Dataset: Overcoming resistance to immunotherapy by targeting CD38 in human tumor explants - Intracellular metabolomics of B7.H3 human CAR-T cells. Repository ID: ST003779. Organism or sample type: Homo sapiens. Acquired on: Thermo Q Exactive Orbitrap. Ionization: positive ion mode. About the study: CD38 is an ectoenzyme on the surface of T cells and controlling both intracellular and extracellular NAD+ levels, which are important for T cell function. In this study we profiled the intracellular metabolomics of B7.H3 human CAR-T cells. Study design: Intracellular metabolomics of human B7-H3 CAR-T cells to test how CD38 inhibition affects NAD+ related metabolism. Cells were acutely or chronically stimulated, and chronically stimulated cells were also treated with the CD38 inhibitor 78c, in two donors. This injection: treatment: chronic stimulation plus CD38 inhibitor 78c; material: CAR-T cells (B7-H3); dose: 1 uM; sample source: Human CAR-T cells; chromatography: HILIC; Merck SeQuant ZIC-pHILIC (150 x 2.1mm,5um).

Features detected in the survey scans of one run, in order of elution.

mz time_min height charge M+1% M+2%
165.095 9.15 4.1e5 - - -
201.087 9.15 3.1e5 - - -
131.053 9.17 1.5e6 - - -
218.114 9.17 2.5e5 - - -
95.060 9.19 1.4e6 - - -
214.119 9.19 1.2e6 - - -
248.035 9.19 5.0e5 - - -
237.196 9.19 2.4e5 - - -
426.048 9.21 7.3e5 - - -
74.060 9.21 5.2e5 - - -
559.159 9.21 4.7e5 - - -
233.113 9.21 3.7e5 - - -
211.119 9.21 2.6e5 - - -
101.071 9.23 1.8e6 - - -
147.069 9.23 8.7e5 - - -
370.052 9.23 7.1e5 - - -
345.077 9.23 5.2e5 - - -
229.118 9.23 4.1e5 - - -
128.954 9.23 3.9e5 - - -
104.111 9.23 2.7e5 - - -
128.082 9.23 2.5e5 - - -
130.045 9.25 1.3e6 - - -
173.056 9.25 1.0e6 - - -
155.107 9.25 4.3e5 - - -
232.101 9.25 3.5e5 - - -
130.010 9.25 3.2e5 - - -
185.033 9.25 2.8e5 - - -
147.084 9.27 1.1e6 - - -
191.040 9.27 4.5e5 - - -
130.044 9.27 4.5e5 - - -
241.155 9.27 3.8e5 - - -
112.112 9.27 3.6e5 - - -
250.105 9.27 3.3e5 - - -
187.144 9.27 3.1e5 - - -
157.061 9.27 3.0e5 - - -
314.135 9.27 2.6e5 - - -
153.066 9.29 6.3e5 - - -
686.098 9.29 5.5e5 - - -
216.098 9.29 5.0e5 - - -
249.095 9.29 3.6e5 - - -
151.048 9.29 3.3e5 - - -
101.071 9.31 2.3e6 1 5 -
148.074 9.31 1.7e6 - - -
228.098 9.31 8.9e5 - - -
358.164 9.31 3.6e5 - - -
139.018 9.31 3.2e5 - - -
276.196 9.31 2.5e5 - - -
136.062 9.32 1.3e6 - - -
209.077 9.32 1.2e6 - - -
232.082 9.32 1.1e6 - - -
542.069 9.32 9.0e5 - - -
353.082 9.32 7.9e5 - - -
131.047 9.32 6.7e5 - - -
315.154 9.32 5.6e5 - - -
212.104 9.32 4.8e5 - - -
73.790 9.32 4.8e5 - - -
85.048 9.32 4.3e5 - - -
198.088 9.32 4.2e5 - - -
225.054 9.32 4.2e5 - - -
428.037 9.32 3.9e5 - - -
768.090 9.32 3.5e5 - - -
73.789 9.32 3.1e5 - - -
316.983 9.32 2.7e5 - - -
212.085 9.32 2.7e5 - - -
112.039 9.32 2.7e5 - - -
139.087 9.34 1.0e6 - - -
147.124 9.34 4.3e5 - - -
130.089 9.34 4.0e5 - - -
147.067 9.34 3.8e5 - - -
73.076 9.34 2.9e5 - - -
156.113 9.34 2.5e5 - - -
126.066 9.34 2.4e5 - - -
169.986 9.36 1.5e6 - - -
216.063 9.36 2.7e5 - - -
136.087 9.38 4.2e5 - - -
108.011 9.38 3.9e5 - - -
368.109 9.38 3.4e5 - - -
167.049 9.40 1.9e6 - - -
148.004 9.40 1.9e6 - - -
251.037 9.40 1.5e6 - - -
112.087 9.40 1.4e6 - - -
523.049 9.40 8.5e5 - - -
130.056 9.40 8.4e5 - - -
773.077 9.40 6.6e5 - - -
143.049 9.40 5.4e5 - - -
501.067 9.40 4.5e5 - - -
127.022 9.40 4.5e5 - - -
420.016 9.40 4.2e5 - - -
254.114 9.40 4.2e5 - - -
259.093 9.40 3.0e5 - - -
215.104 9.40 2.7e5 - - -
626.080 9.40 2.4e5 - - -
398.033 9.42 1.0e6 - - -
273.019 9.44 3.2e5 - - -
144.982 9.46 1.3e6 - - -
87.055 9.46 1.2e6 - - -
116.034 9.46 1.1e6 - - -
268.103 9.46 9.4e5 - - -
298.040 9.46 8.1e5 - - -
365.106 9.46 4.6e5 - - -
263.003 9.46 4.4e5 - - -
176.103 9.46 4.2e5 - - -
457.158 9.46 3.5e5 - - -
174.040 9.46 3.5e5 - - -
461.067 9.46 3.3e5 - - -
177.040 9.46 3.0e5 - - -
126.017 9.46 2.7e5 - - -
278.087 9.46 2.4e5 - - -
155.043 9.48 2.1e6 - - -
166.071 9.48 7.6e5 - - -
346.124 9.48 6.3e5 - - -
473.120 9.48 6.0e5 1 27 -
202.082 9.48 4.1e5 - - -
548.127 9.48 3.8e5 - - -
361.057 9.48 3.7e5 - - -
383.039 9.48 3.4e5 - - -
302.995 9.48 3.4e5 - - -
361.183 9.48 3.1e5 - - -
131.118 9.48 2.5e5 - - -
144.077 9.52 2.1e6 1 7 -
445.093 9.52 1.7e6 1 15 -
190.108 9.52 1.3e6 - - -
100.087 9.52 1.1e6 - - -
442.090 9.52 6.9e5 1 19 -
146.980 9.52 5.4e5 - - -
172.116 9.52 4.2e5 - - -
199.072 9.52 3.2e5 - - -
215.066 9.52 2.9e5 - - -
245.077 9.54 1.9e6 1 10 -
285.069 9.54 1.4e6 1 11 -
221.003 9.54 6.5e5 - - -
128.071 9.54 6.0e5 - - -
128.034 9.54 5.4e5 - - -
248.124 9.54 5.1e5 - - -
190.071 9.54 3.3e5 - - -
367.061 9.54 2.5e5 - - -
172.061 9.54 2.5e5 - - -
227.066 9.56 3.7e5 - - -
219.996 9.56 3.3e5 - - -
237.108 9.57 3.4e5 - - -
227.114 9.59 1.8e6 1 12 -
213.088 9.59 5.1e5 - - -
342.103 9.59 4.4e5 - - -
203.114 9.59 3.9e5 - - -
293.098 9.59 3.7e5 - - -
104.074 9.59 3.4e5 - - -
101.060 9.59 3.0e5 - - -
303.082 9.61 9.8e5 1 14 -
213.048 9.61 8.6e5 - - -
246.109 9.61 8.2e5 - - -
339.103 9.61 5.7e5 - - -
325.064 9.61 4.2e5 - - -
267.098 9.61 3.2e5 - - -
100.076 9.61 2.7e5 - - -
229.022 9.61 2.5e5 - - -
162.076 9.63 1.1e6 - - -
229.082 9.63 3.6e5 - - -
236.124 9.63 2.9e5 - - -
144.066 9.63 2.6e5 - - -
294.130 9.63 2.5e5 - - -
154.044 9.63 2.4e5 - - -
188.056 9.65 8.4e5 - - -
200.056 9.65 5.5e5 - - -
164.085 9.65 4.8e5 - - -
139.050 9.67 5.1e5 - - -
295.114 9.67 4.9e5 - - -
291.082 9.67 4.3e5 - - -
425.045 9.67 4.2e5 - - -
269.077 9.67 3.7e5 - - -
199.144 9.69 8.9e5 - - -
298.097 9.69 4.0e5 - - -
178.123 9.69 2.7e5 - - -
384.115 9.71 1.1e6 1 17 -
118.065 9.71 6.2e5 - - -
465.170 9.71 5.5e5 1 21 -
233.059 9.71 4.4e5 - - -
352.055 9.71 3.1e5 - - -
747.471 9.71 2.5e5 - - -
76.039 9.73 1.7e6 - - -
333.077 9.73 1.4e6 1 7 -
102.055 9.73 1.0e6 - - -
346.047 9.73 7.6e5 - - -
79.043 9.73 7.0e5 - - -
179.049 9.73 6.1e5 - - -
217.082 9.73 5.4e5 - - -
150.076 9.73 4.4e5 - - -
349.051 9.73 2.9e5 - - -
204.098 9.73 2.5e5 - - -
315.154 9.75 1.3e6 - - -
257.077 9.75 8.5e5 - - -
252.108 9.75 7.0e5 - - -
260.027 9.75 5.4e5 - - -
227.103 9.75 4.4e5 - - -
305.098 9.75 3.2e5 - - -
92.047 9.75 2.9e5 - - -
118.061 9.75 2.5e5 - - -
198.053 9.77 9.9e5 - - -
320.037 9.77 5.8e5 - - -
242.077 9.77 5.6e5 - - -
115.075 9.77 4.3e5 - - -
